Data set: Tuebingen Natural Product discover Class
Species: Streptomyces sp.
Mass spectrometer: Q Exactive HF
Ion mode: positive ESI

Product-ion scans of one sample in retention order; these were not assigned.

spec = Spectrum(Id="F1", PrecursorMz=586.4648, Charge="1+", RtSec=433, mz_values=[74.0969,57.0703,569.4265,303.3294], intensity_values=[999,118,51,46])

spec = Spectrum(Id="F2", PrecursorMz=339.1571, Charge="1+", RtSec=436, mz_values=[142.9386,339.1568,221.2026,264.9507,106.0123,108.9354], intensity_values=[999,480,157,59,49,46])

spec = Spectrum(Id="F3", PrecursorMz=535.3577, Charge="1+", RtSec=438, mz_values=[535.3601,69.0703,83.0856,57.0704,71.0858,95.0858,205.1530,284.2925,355.4040,253.2636], intensity_values=[999,369,265,260,221,221,157,153,153,153])

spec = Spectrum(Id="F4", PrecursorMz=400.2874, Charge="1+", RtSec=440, mz_values=[74.0969,57.0705,224.8181], intensity_values=[999,149,51])

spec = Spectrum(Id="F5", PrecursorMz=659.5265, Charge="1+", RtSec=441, mz_values=[474.3120,74.0969,418.2504,530.3765,362.1880,218.1004,586.4384,306.1257,57.0705,474.2345], intensity_values=[999,536,496,408,270,227,170,130,116,36])

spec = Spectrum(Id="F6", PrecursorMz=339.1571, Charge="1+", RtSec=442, mz_values=[142.9385,339.1566,303.3289,82.9670,261.2163], intensity_values=[999,479,64,37,36])

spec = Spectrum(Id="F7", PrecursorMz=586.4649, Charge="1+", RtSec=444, mz_values=[74.0969,474.3126,418.2494,362.1873,57.0705,306.1248,530.3748,250.0619,282.1605,303.3392], intensity_values=[999,798,449,334,232,216,209,55,36,29])

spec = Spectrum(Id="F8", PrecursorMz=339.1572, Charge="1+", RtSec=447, mz_values=[142.9386,339.1571,218.5041,218.4771,126.3140,141.6781,267.5605,78.9556,189.2952,116.3028], intensity_values=[999,550,111,100,41,36,35,33,32,32])

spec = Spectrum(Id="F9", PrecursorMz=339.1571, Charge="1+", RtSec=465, mz_values=[142.9385,339.1573,219.1084,219.0828,303.3190,294.9237,108.1404,309.2140,80.0859], intensity_values=[999,559,103,62,41,36,32,29,26])

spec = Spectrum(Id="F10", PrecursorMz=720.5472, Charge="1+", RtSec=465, mz_values=[74.0969,535.3321,591.3961,479.2722,57.0706,423.2072,647.4576,385.2314,165.8688,668.1720], intensity_values=[999,962,346,275,159,123,95,83,53,51])

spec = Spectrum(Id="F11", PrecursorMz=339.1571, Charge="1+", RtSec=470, mz_values=[142.9384,339.1573,218.8112,57.0706,303.3250,71.0863,147.9152,175.8000,81.9130,220.2532], intensity_values=[999,523,223,88,44,44,41,40,37,36])

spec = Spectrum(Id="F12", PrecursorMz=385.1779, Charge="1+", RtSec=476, mz_values=[385.1779,303.3284,332.1597], intensity_values=[999,56,41])

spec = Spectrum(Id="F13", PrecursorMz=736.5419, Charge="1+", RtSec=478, mz_values=[74.0969,57.0705,495.2657,439.2030,551.3265,383.1398,607.3900,327.0756,224.7996,473.3414], intensity_values=[999,154,113,65,61,40,32,28,19,12])

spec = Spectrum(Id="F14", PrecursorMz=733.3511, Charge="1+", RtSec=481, mz_values=[385.1778,371.1621,733.3518,592.5375,95.0855,57.0703,83.0857,385.2358,69.0703,385.2250], intensity_values=[999,995,164,44,31,23,23,20,17,15])

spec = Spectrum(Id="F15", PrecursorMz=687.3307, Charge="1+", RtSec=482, mz_values=[371.1618,339.1569,142.9387,120.9663,164.0081,524.4736,371.2165,164.9206,687.3329,81.0701], intensity_values=[999,262,141,124,89,43,32,29,29,27])

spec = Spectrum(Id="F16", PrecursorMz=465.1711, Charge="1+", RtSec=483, mz_values=[385.2916,437.1497,218.0594,232.0751,442.1554,116.9720,246.0914,260.1068,297.0086,131.0004], intensity_values=[999,642,444,404,399,350,341,332,315,302])

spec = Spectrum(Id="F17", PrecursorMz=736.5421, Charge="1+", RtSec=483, mz_values=[74.0969,57.0705,495.2654,439.2031,551.3297,383.1395,607.3881,386.1805,372.1654,388.1771], intensity_values=[999,138,111,63,58,35,35,28,28,19])

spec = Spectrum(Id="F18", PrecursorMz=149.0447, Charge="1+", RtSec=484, mz_values=[121.0284,91.0580,149.0450,93.0371,73.0472,75.0269,121.0380], intensity_values=[999,864,431,385,355,268,204])

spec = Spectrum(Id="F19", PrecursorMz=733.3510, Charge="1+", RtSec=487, mz_values=[385.1778,371.1620,733.3505,220.2704,385.2229,592.5334], intensity_values=[999,925,150,15,14,10])

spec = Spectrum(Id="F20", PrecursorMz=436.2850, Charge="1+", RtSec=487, mz_values=[74.0970,189.0419,431.1553,175.0268,161.0105,411.1308,363.1967,131.0000,187.0255,57.0705], intensity_values=[999,672,462,443,320,302,287,278,251,150])

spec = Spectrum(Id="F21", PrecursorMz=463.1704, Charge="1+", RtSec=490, mz_values=[417.1376,397.1120,435.1429,440.1560,395.0977,399.1300,422.1420,417.1976,91.0544,223.8495], intensity_values=[999,683,536,433,290,239,97,96,89,80])

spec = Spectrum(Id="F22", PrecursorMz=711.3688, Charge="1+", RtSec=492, mz_values=[371.1625,385.1781,218.7766,218.7486,371.1121,303.3148,511.8823], intensity_values=[999,971,140,122,67,52,41])

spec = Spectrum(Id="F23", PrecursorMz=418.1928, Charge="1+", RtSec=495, mz_values=[315.2201,271.1932,395.1766,377.1644,289.2037,303.3238,269.1775,355.4061,340.9501,390.1879], intensity_values=[999,630,465,312,272,190,184,86,72,69])

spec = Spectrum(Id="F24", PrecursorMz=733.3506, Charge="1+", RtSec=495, mz_values=[385.1779,371.1617,733.3423,597.9274,151.1010], intensity_values=[999,882,147,48,45])

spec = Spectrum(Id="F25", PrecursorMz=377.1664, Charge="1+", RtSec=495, mz_values=[315.2201,271.1941,289.2033,269.1777,377.1669,287.1905,297.2110,56.9655,224.8035,313.2042], intensity_values=[999,722,251,249,196,147,79,72,51,50])

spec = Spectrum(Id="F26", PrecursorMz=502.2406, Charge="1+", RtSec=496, mz_values=[433.1921,415.1817,222.1943,222.1707,379.1631,451.2041,142.1781,452.4575,62.0538,217.9592], intensity_values=[999,278,101,100,81,71,57,57,53,48])

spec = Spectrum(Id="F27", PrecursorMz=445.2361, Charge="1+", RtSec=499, mz_values=[417.2148,440.2317,91.0577,385.1783,359.0260,415.1975,422.2224,167.0560,399.2033,397.1917], intensity_values=[999,310,103,70,67,53,46,43,42,41])

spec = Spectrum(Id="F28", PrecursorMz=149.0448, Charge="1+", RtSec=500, mz_values=[91.0577,121.0287,149.0446,73.0472,93.0368,65.0391,121.0385,75.0265,57.9198], intensity_values=[999,958,596,531,489,257,196,188,155])

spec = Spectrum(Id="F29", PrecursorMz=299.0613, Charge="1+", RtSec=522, mz_values=[299.0610,285.0282,283.0297,268.9967,220.8844,220.8544,104.9148,89.8994,64.9473,73.0472], intensity_values=[999,306,257,118,114,65,64,64,63,63])

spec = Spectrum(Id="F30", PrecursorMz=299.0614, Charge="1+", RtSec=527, mz_values=[299.0614,285.0274,283.0301,91.0577,220.8701,224.2600,224.2372], intensity_values=[999,318,195,133,79,65,56])

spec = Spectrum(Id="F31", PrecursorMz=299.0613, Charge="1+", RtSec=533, mz_values=[299.0610,285.0292,283.0304,268.9984,73.0475,281.0519,220.8575,220.8884,83.8754,116.0353], intensity_values=[999,231,178,83,69,63,59,55,49,49])

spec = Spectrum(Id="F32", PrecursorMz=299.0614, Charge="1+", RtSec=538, mz_values=[299.0614,285.0273,283.0297,220.8785,91.0578,268.9971,73.0474,224.0361,220.8510,121.9976], intensity_values=[999,335,226,110,72,66,64,59,58,54])

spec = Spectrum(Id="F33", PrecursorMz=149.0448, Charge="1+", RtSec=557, mz_values=[91.0580,121.0285,149.0450,73.0474,93.0374,75.0266,115.9698,121.0387,65.0391,116.9658], intensity_values=[999,651,620,601,601,446,210,180,153,124])

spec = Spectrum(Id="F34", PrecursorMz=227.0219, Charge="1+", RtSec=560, mz_values=[69.0703,86.0966,83.0858,97.1014,57.0705,135.1163,152.9854,55.0550,221.9041,71.0859], intensity_values=[999,891,632,535,502,452,427,397,356,353])

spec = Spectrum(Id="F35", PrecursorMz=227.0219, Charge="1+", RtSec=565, mz_values=[69.0703,86.0965,83.0861,57.0705,97.1012,85.1009,95.0861,113.9639,149.1318], intensity_values=[999,987,635,529,423,335,331,331,301])

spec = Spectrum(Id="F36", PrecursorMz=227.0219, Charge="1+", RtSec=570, mz_values=[69.0704,83.0859,86.0969,221.9039,57.0706,97.1010,95.0856,131.9738,137.8377,115.0367], intensity_values=[999,971,947,810,674,519,477,456,433,432])

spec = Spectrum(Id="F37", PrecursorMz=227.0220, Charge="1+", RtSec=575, mz_values=[86.0968,69.0703,57.0705,83.0858,113.9635,109.1016,95.0860,81.0701,90.9483,198.9806], intensity_values=[999,875,617,577,571,422,402,393,352,346])

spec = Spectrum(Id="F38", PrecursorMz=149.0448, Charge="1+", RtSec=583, mz_values=[91.0578,149.0444,73.0475,93.0373,121.0287,75.0266,115.9700,93.0703,121.0376,139.8782], intensity_values=[999,823,620,581,561,359,163,155,124,119])

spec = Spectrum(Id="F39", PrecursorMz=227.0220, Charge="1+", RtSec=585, mz_values=[86.0965,69.0704,55.0546,83.0859,97.1011,123.9758,57.0703,107.0857,95.0859,131.9733], intensity_values=[999,650,575,460,442,437,432,362,355,312])
